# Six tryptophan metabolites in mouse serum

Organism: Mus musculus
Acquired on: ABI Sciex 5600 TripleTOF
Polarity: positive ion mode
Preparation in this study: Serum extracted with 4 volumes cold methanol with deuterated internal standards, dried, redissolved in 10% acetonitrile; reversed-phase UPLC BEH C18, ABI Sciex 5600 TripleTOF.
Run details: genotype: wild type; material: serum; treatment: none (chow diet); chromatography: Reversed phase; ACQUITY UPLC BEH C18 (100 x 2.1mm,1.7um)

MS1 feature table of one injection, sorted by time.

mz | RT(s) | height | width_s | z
71.9287 | 391 | 1.1e2 | 36 | -
544.3309 | 391 | 1.1e2 | 23 | -
283.1159 | 394 | 6.8e2 | 10 | -
552.2545 | 394 | 2.1e2 | 21 | -
208.9433 | 394 | 1.8e2 | 88 | -
187.0958 | 396 | 1.4e3 | 10 | -
241.1419 | 396 | 8.2e2 | 21 | -
532.2986 | 396 | 3.0e2 | 26 | -
117.9341 | 396 | 1.8e2 | 73 | -
265.1033 | 399 | 4.6e2 | 23 | -
565.8550 | 399 | 2.6e2 | 21 | -
509.8180 | 399 | 2.4e2 | 16 | -
405.7617 | 399 | 2.3e2 | 16 | -
475.1836 | 402 | 1.8e3 | 16 | -
158.9606 | 404 | 9.5e2 | 313 | -
944.5549 | 404 | 5.5e2 | 28 | -
833.4875 | 404 | 5.2e2 | 13 | -
501.1727 | 404 | 4.2e2 | 10 | -
768.9394 | 404 | 3.3e2 | 36 | -
587.8336 | 404 | 2.4e2 | 23 | -
83.9964 | 404 | 1.6e2 | 80 | -
832.4917 | 407 | 5.6e2 | 31 | -
153.0908 | 407 | 4.6e2 | 10 | -
209.0790 | 407 | 3.0e2 | 16 | -
425.1767 | 407 | 3.0e2 | 23 | -
565.3492 | 407 | 2.9e2 | 23 | -
399.2568 | 409 | 4.3e2 | 13 | -
719.4049 | 409 | 2.6e2 | 13 | -
259.1529 | 412 | 1.8e3 | 8 | -
183.1006 | 412 | 1.6e3 | 8 | -
991.6761 | 412 | 7.3e2 | 13 | -
137.0956 | 412 | 6.0e2 | 16 | -
151.0748 | 412 | 3.9e2 | 16 | -
119.0850 | 412 | 3.9e2 | 16 | -
173.0788 | 412 | 3.7e2 | 18 | -
830.4761 | 412 | 3.4e2 | 16 | -
521.0681 | 412 | 2.8e2 | 31 | -
884.4582 | 412 | 2.3e2 | 21 | -
846.4864 | 412 | 2.1e2 | 28 | -
124.0854 | 412 | 1.1e2 | 39 | -
